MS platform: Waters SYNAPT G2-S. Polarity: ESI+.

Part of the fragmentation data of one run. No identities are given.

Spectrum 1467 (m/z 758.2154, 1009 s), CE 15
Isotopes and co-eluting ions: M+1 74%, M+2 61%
- SMALL [0-25%]: 207.0315, 283.0475, 326.9635, 342.0165, 355.0674, 415.0343, 429.0866, 503.1043, 758.2162
- LARGE [25-100%]: 147.0655, 221.0845, 281.0499, 282.0506, 341.0159

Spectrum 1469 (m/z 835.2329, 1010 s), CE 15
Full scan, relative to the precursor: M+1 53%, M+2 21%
- SMALL [0-25%]: 223.0825, 343.0113
- LARGE [25-100%]: 147.0668, 207.0320, 221.0846, 266.9976, 281.0499, 282.0494, 283.0467, 341.0157, 355.0680, 356.0693, 357.0677, 835.2361

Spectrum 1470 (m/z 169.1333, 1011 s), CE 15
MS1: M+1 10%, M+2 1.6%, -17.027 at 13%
- SMALL [0-25%]: 123.9826, 152.1101
- LARGE [25-100%]: 136.0660, 144.0867, 167.0647, 169.1332

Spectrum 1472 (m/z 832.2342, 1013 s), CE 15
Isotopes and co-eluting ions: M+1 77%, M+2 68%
- SMALL [0-25%]: 147.0659, 207.0318, 282.0495, 326.9654, 357.0659, 400.9814, 415.0366, 832.2329
- LARGE [25-100%]: 221.0837, 266.9974, 281.0500, 341.0159, 355.0681, 356.0687

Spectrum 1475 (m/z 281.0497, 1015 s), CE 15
- SMALL [0-25%]: 115.0530, 193.9816, 202.9987, 249.9911, 252.0026, 267.9972
- LARGE [25-100%]: 178.9648, 222.9361, 248.9862, 250.9657, 265.0170, 266.9975, 268.9724, 268.9788

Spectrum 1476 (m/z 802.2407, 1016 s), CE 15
- LARGE [25-100%]: 109.1032, 115.0764, 154.1210, 238.1895, 290.8098, 296.0867, 399.2598, 558.2822, 635.0510, 656.3832, 676.8593, 722.4498, 750.8708, 775.6506

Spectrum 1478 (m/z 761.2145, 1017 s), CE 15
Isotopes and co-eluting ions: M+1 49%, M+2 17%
- SMALL [0-25%]: 223.0816, 284.0465, 357.0696, 431.0834
- LARGE [25-100%]: 147.0653, 221.0841, 281.0506, 282.0492, 283.0468, 341.0174, 342.0157, 343.0136, 505.1046, 761.2117

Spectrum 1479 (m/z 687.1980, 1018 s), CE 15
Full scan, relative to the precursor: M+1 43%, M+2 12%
- SMALL [0-25%]: 207.0296, 282.0511
- LARGE [25-100%]: 209.0289, 221.0842, 222.0857, 341.0164, 342.0173, 343.0150, 344.0170, 357.0649, 429.0856, 430.0861, 431.0840, 432.0836

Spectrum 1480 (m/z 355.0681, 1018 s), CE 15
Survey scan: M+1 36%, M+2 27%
- SMALL [0-25%]: 176.7891, 194.0954, 264.9770, 284.0525, 324.9803
- LARGE [25-100%]: 221.1221, 250.9677, 266.9980, 267.9947, 324.9872, 326.9656, 338.1512, 341.0123, 355.0733

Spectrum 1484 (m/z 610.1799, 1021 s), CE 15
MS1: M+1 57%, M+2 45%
- SMALL [0-25%]: 147.0651, 222.0861, 267.9984, 282.0514, 326.9635, 400.9818, 401.9838, 402.9814
- LARGE [25-100%]: 221.0838, 266.9980, 281.0499, 355.0683, 356.0676, 357.0665

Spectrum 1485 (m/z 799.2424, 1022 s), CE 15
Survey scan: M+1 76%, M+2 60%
- LARGE [25-100%]: 184.0749, 311.2162, 324.9516, 355.9387, 365.3151, 400.3564, 413.2860, 476.9518, 508.4054, 515.3726, 525.4960, 773.6548, 774.5729, 799.2370

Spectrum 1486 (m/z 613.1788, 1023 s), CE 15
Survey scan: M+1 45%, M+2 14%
- SMALL [0-25%]: 221.0829, 222.0858, 268.0007, 281.0503, 282.0513, 356.0707, 417.0309
- LARGE [25-100%]: 223.0809, 266.9987, 268.9958, 283.0452, 355.0680, 357.0653, 402.9799

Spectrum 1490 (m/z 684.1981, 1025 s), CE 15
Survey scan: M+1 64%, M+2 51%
- SMALL [0-25%]: 281.0499, 324.9852, 343.0144, 400.9824, 430.0866, 431.0851
- LARGE [25-100%]: 147.0653, 207.0322, 221.0835, 266.9982, 341.0163, 342.0172, 355.0678, 429.0858

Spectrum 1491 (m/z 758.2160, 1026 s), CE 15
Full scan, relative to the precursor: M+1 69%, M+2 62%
- SMALL [0-25%]: 147.0657, 207.0320, 283.0485, 326.9651, 342.0173, 355.0664, 415.0349, 429.0863, 503.1038, 758.2140
- LARGE [25-100%]: 221.0843, 281.0500, 282.0504, 341.0158

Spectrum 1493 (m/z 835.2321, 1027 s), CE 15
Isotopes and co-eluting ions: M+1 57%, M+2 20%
- LARGE [25-100%]: 147.0652, 207.0338, 221.0843, 222.0838, 223.0805, 267.0002, 281.0511, 282.0521, 283.0477, 342.0160, 355.0689, 356.0692, 357.0646, 835.2402

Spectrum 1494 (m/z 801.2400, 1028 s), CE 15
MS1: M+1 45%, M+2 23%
- LARGE [25-100%]: 215.8490, 226.2150, 245.0071, 271.1307, 281.0475, 293.0732, 344.7093, 379.3287, 423.7735, 436.3686, 648.6213, 667.4295, 682.8482, 684.4363

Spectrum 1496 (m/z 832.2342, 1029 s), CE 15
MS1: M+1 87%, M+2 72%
- SMALL [0-25%]: 147.0651, 207.0313, 222.0845, 282.0496, 342.0166, 357.0639, 415.0338, 832.2328
- LARGE [25-100%]: 221.0846, 266.9979, 281.0502, 341.0157, 355.0683, 356.0685

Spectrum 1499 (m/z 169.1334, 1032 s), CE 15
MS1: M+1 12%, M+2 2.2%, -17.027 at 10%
- LARGE [25-100%]: 115.0036, 116.9816, 128.0607, 139.0967, 143.0858, 152.1276, 157.0885

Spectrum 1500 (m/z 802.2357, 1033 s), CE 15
- LARGE [25-100%]: 102.8626, 112.9991, 140.1308, 168.1018, 255.2271, 430.2620, 462.9968, 491.4388, 515.3571, 545.4492, 591.3563, 603.3107, 619.4398, 777.6605

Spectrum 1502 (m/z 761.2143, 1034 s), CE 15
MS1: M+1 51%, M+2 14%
- SMALL [0-25%]: 147.0647, 222.0839, 282.0461, 284.0492, 342.0155, 355.0661, 417.0290, 761.2080
- LARGE [25-100%]: 221.0839, 281.0488, 282.0526, 283.0477, 341.0171, 343.0141

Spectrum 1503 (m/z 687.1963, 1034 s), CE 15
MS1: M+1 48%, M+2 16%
- SMALL [0-25%]: 355.0699, 356.0695, 357.0655
- LARGE [25-100%]: 209.0282, 221.0830, 266.9977, 341.0169, 342.0154, 343.0137, 344.0140, 390.8938, 429.0849, 431.0807, 431.0896

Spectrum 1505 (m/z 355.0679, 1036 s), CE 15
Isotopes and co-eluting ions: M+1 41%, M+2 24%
- SMALL [0-25%]: 252.9625, 267.0074
- LARGE [25-100%]: 103.0767, 103.8473, 132.0732, 203.0132, 250.9672, 266.9926, 267.0015, 267.9981, 324.9831, 326.9677, 339.1873, 340.1851

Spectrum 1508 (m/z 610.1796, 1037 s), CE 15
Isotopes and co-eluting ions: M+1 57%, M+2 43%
- SMALL [0-25%]: 147.0657, 222.0843, 267.9980, 326.9622, 357.0665, 400.9821, 401.9831, 415.0336, 610.1775
- LARGE [25-100%]: 221.0840, 266.9981, 281.0495, 355.0682, 356.0699

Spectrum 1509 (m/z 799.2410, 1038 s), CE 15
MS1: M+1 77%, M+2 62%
- SMALL [0-25%]: 184.0732, 281.0595, 296.3233, 364.2718, 404.2423, 433.5204, 510.1608, 552.2998, 554.5154, 592.7820, 639.4015, 784.2628
- LARGE [25-100%]: 438.9021, 439.2458

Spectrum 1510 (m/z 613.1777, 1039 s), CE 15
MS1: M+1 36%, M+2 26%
- SMALL [0-25%]: 267.9978, 281.0511, 356.0735, 402.9765
- LARGE [25-100%]: 221.0841, 222.0821, 223.0782, 266.9967, 268.9946, 283.0504, 355.0659, 356.0656, 357.0658, 358.0678

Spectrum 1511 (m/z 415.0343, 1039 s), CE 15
- SMALL [0-25%]: 177.9712, 290.7991, 296.9180, 372.9435, 384.9540, 386.9673, 400.9731, 401.9826, 407.3061, 415.0372
- LARGE [25-100%]: 326.9601, 326.9676, 327.9634, 328.9604

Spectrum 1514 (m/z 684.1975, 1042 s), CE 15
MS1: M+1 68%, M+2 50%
- SMALL [0-25%]: 147.0664, 343.0135, 356.0673, 430.0872, 431.0855, 684.1989
- LARGE [25-100%]: 207.0319, 221.0834, 266.9975, 281.0501, 341.0160, 342.0165, 355.0675, 429.0863

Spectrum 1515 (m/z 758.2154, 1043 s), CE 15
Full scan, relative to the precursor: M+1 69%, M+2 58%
- SMALL [0-25%]: 147.0656, 207.0321, 283.0485, 326.9628, 342.0165, 355.0678, 415.0324, 429.0852, 503.1046, 758.2144
- LARGE [25-100%]: 221.0840, 281.0499, 282.0512, 341.0165

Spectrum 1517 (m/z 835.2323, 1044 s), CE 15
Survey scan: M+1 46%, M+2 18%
- SMALL [0-25%]: 207.0324, 266.9968, 341.0146, 343.0135
- LARGE [25-100%]: 221.0832, 223.0811, 281.0500, 282.0526, 283.0463, 355.0686, 356.0689, 357.0652, 358.0674, 835.2298

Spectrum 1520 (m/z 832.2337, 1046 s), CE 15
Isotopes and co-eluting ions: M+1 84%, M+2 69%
- SMALL [0-25%]: 147.0655, 207.0317, 222.0847, 282.0502, 357.0671, 415.0331, 429.0865, 832.2352
- LARGE [25-100%]: 221.0841, 266.9976, 281.0504, 341.0154, 355.0679, 356.0695

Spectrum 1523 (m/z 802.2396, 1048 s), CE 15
- SMALL [0-25%]: 254.1431, 468.5721, 472.8155, 785.5543
- LARGE [25-100%]: 244.7848, 356.0728, 491.4039, 492.4087, 618.5869, 701.0082, 704.1469, 746.9838, 756.7690, 774.5517

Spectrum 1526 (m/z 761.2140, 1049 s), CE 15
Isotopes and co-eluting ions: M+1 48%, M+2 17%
- SMALL [0-25%]: 207.0332, 328.9637, 342.0152, 417.0327, 429.0878, 431.0844
- LARGE [25-100%]: 147.0659, 221.0835, 281.0497, 282.0503, 283.0478, 284.0471, 341.0151, 343.0127

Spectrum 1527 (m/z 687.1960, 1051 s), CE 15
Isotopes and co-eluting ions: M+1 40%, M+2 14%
- LARGE [25-100%]: 207.0322, 221.0835, 268.9970, 341.0157, 342.0154, 343.0153, 344.0114, 356.0685, 357.0641, 402.9810, 430.0872, 431.0847, 432.0843, 687.1993

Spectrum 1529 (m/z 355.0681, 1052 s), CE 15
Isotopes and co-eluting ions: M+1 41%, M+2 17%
- SMALL [0-25%]: 150.0899, 229.1011, 245.1984, 251.9727, 267.0040, 268.0022, 282.1552, 339.1859
- LARGE [25-100%]: 250.9660, 266.9973, 324.9814, 326.9634, 326.9871, 341.0196

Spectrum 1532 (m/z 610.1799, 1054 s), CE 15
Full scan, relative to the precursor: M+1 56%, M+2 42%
- SMALL [0-25%]: 147.0660, 267.9984, 282.0499, 326.9631, 357.0629, 357.0717, 400.9818, 401.9819, 610.1771
- LARGE [25-100%]: 221.0832, 266.9979, 281.0497, 355.0676, 356.0681

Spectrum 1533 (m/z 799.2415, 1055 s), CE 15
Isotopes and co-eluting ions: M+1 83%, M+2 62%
- LARGE [25-100%]: 184.0733, 371.7233, 374.2088, 402.3657, 429.0905, 482.5768, 506.6161, 540.7383, 612.3341, 661.3341, 727.2360, 771.6210, 781.5900, 791.0166

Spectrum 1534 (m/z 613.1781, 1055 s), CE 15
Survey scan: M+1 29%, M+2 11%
- SMALL [0-25%]: 223.0804, 281.0522
- LARGE [25-100%]: 221.0858, 266.9977, 268.9953, 269.9969, 282.0519, 283.0466, 355.0684, 356.0656, 356.0763, 357.0653, 357.0754, 358.0641

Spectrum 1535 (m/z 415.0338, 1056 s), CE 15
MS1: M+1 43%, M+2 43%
- SMALL [0-25%]: 119.0847, 140.1080, 179.0632, 208.0986, 327.9570, 328.9530, 385.9511, 386.9648, 395.9514, 400.3497, 400.9821
- LARGE [25-100%]: 326.9623, 327.9631, 384.9548

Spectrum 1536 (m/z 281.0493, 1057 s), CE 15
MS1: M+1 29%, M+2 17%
- SMALL [0-25%]: 178.9985, 198.9591, 201.0461, 219.1545, 281.0495
- LARGE [25-100%]: 166.1008, 190.9991, 222.9366, 248.9875, 249.9920, 250.9676, 251.0002, 265.0183, 266.9981

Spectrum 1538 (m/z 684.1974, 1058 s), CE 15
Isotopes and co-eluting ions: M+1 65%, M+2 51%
- SMALL [0-25%]: 147.0654, 281.0498, 343.0132, 356.0679, 400.9823, 430.0873, 684.1980
- LARGE [25-100%]: 207.0313, 221.0835, 266.9977, 341.0156, 342.0154, 355.0675, 429.0855

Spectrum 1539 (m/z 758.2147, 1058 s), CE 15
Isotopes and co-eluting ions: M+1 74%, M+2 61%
- SMALL [0-25%]: 147.0660, 207.0317, 283.0470, 326.9638, 342.0158, 355.0680, 415.0331, 429.0853, 503.1032, 758.2162
- LARGE [25-100%]: 221.0837, 281.0497, 282.0511, 341.0161

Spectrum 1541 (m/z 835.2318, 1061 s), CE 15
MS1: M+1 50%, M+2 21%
- SMALL [0-25%]: 223.0822, 268.9968, 835.2230
- LARGE [25-100%]: 221.0835, 222.0849, 266.9979, 281.0495, 282.0497, 283.0486, 341.0150, 355.0671, 356.0651, 356.0741, 357.0663

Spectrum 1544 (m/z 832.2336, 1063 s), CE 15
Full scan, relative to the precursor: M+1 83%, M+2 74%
- SMALL [0-25%]: 147.0659, 207.0314, 282.0502, 341.0154, 342.0164, 357.0660, 400.9820, 415.0355, 832.2336
- LARGE [25-100%]: 221.0838, 266.9974, 281.0501, 355.0685, 356.0676

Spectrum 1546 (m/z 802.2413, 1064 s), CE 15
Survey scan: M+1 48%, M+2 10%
- LARGE [25-100%]: 184.0750, 245.0685, 355.0696, 418.3878, 423.2882, 433.7844, 562.4985, 576.2386, 590.2880, 602.2787, 661.0731, 709.0743, 728.6837, 774.6431

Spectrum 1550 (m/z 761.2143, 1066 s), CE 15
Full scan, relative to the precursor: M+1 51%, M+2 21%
- SMALL [0-25%]: 209.0279, 356.0688, 505.1008
- LARGE [25-100%]: 147.0657, 207.0310, 221.0826, 281.0498, 282.0512, 283.0479, 328.9624, 341.0179, 342.0174, 343.0133, 761.2167

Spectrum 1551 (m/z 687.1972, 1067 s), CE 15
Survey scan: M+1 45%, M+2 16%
- SMALL [0-25%]: 147.0656, 223.0809, 432.0844, 687.1974
- LARGE [25-100%]: 207.0321, 209.0301, 221.0829, 341.0168, 342.0139, 343.0137, 344.0128, 357.0643, 430.0851, 431.0840

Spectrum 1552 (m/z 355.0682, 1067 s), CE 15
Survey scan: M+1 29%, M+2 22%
- SMALL [0-25%]: 179.1182, 238.9663, 254.2603, 269.9765
- LARGE [25-100%]: 144.0894, 236.0861, 250.9684, 250.9738, 251.9682, 266.9962, 268.2965, 268.9969, 324.9868, 341.0193

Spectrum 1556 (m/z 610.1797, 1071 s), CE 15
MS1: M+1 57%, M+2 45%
- SMALL [0-25%]: 147.0659, 149.0449, 267.9972, 268.9956, 282.0506, 283.0468, 326.9638, 357.0671, 400.9830
- LARGE [25-100%]: 221.0833, 266.9981, 281.0496, 355.0676, 356.0695

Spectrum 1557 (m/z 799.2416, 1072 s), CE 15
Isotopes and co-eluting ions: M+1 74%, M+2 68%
- LARGE [25-100%]: 189.1669, 197.1220, 221.0865, 227.1281, 255.2303, 427.8480, 506.1382, 552.5098, 645.0632, 747.6960, 772.6396, 774.6534, 786.4351, 787.8809

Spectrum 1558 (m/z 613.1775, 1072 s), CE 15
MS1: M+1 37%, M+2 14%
- LARGE [25-100%]: 127.9738, 147.0660, 222.0821, 223.0817, 267.0011, 267.9980, 268.9967, 282.0504, 283.0446, 355.0669, 356.0687, 357.0661, 358.0706, 469.5108

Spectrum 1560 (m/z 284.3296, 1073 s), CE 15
- SMALL [0-25%]: 178.9612, 192.9814, 206.9951, 223.9344, 240.2331, 240.9439, 252.9666, 267.0134, 268.0049, 268.9941
- LARGE [25-100%]: 250.9641, 251.9688, 266.9990, 284.3290

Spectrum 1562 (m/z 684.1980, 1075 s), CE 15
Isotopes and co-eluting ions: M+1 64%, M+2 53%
- SMALL [0-25%]: 147.0657, 343.0137, 400.9832, 431.0858, 684.1978
- LARGE [25-100%]: 207.0315, 221.0835, 266.9974, 281.0497, 341.0156, 342.0169, 355.0675, 429.0868, 430.0876

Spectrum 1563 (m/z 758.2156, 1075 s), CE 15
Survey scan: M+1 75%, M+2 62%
- SMALL [0-25%]: 147.0659, 207.0311, 266.9979, 326.9645, 342.0162, 355.0690, 415.0332, 429.0854, 503.1042, 758.2144
- LARGE [25-100%]: 221.0838, 281.0497, 282.0500, 341.0162

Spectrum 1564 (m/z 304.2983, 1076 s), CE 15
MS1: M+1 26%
- SMALL [0-25%]: 190.0898, 213.2394, 222.9367, 232.1354, 242.1153, 250.9665, 259.0293, 262.1763, 266.9985, 268.9780, 272.1620, 290.1707
- LARGE [25-100%]: 212.2369, 304.2972

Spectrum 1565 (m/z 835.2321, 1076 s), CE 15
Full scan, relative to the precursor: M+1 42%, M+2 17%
- SMALL [0-25%]: 213.2695, 266.9991, 341.0167, 342.0162
- LARGE [25-100%]: 221.0833, 222.0849, 281.0488, 282.0496, 283.0458, 355.0675, 356.0703, 357.0661, 358.0647, 835.2297

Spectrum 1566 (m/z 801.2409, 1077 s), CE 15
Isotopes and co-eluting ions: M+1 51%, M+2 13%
- LARGE [25-100%]: 221.0813, 235.1782, 256.1744, 266.9969, 329.2422, 353.1447, 353.3026, 612.6963, 648.3812, 700.5650, 702.3461, 745.4181, 773.6416, 774.6547

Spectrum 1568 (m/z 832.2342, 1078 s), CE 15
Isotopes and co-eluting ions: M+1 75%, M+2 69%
- SMALL [0-25%]: 147.0656, 207.0315, 282.0504, 341.0160, 357.0677, 415.0346, 429.0850, 527.9666, 832.2329
- LARGE [25-100%]: 221.0833, 266.9979, 281.0496, 355.0678, 356.0685

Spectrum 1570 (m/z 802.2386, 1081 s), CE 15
- LARGE [25-100%]: 112.8967, 134.0906, 159.1510, 180.1378, 222.0880, 227.1977, 291.1848, 317.2473, 386.2070, 490.0606, 574.2680, 737.7028, 769.2289, 775.6563

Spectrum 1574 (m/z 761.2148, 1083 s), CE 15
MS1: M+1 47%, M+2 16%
- SMALL [0-25%]: 222.0844, 223.0840, 267.9995, 284.0490, 342.0153, 417.0320, 761.2101
- LARGE [25-100%]: 147.0663, 221.0831, 281.0493, 282.0518, 283.0484, 341.0149, 343.0141

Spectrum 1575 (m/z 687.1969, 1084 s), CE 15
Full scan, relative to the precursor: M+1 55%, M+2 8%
- SMALL [0-25%]: 266.9965, 344.0125, 356.0687, 687.1953
- LARGE [25-100%]: 207.0306, 221.0827, 341.0154, 342.0166, 343.0149, 357.0652, 429.0871, 430.0865, 431.0836, 432.0803
